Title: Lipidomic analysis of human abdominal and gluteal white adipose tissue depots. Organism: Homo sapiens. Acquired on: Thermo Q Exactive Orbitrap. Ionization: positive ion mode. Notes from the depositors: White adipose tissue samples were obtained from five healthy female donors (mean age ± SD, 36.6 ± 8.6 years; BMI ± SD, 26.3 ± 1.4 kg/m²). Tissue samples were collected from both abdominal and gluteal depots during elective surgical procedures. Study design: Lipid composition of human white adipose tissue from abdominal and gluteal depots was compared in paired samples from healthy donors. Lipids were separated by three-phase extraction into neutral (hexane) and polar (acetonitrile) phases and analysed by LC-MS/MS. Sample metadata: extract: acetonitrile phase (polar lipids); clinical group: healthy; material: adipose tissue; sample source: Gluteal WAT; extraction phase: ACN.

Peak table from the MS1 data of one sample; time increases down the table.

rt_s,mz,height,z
2058,342.8607,1.8e4,-
2058,311.2587,1.6e4,-
2060,508.7989,2.2e4,-
2060,552.3959,1.9e4,-
2060,532.3860,1.8e4,-
2063,474.3440,2.1e4,-
2063,324.2752,1.6e4,-
2066,419.8830,2.2e4,-
2066,328.0820,1.9e4,-
2066,288.1815,1.9e4,-
2069,470.8226,2.3e4,-
2069,651.3366,1.7e4,-
2069,383.1796,1.7e4,-
2074,558.4383,2.1e4,-
2074,317.9062,1.8e4,-
2077,321.8865,2.2e4,-
2082,462.3310,1.9e4,-
2085,257.1004,2.2e4,-
2085,696.7878,1.7e4,-
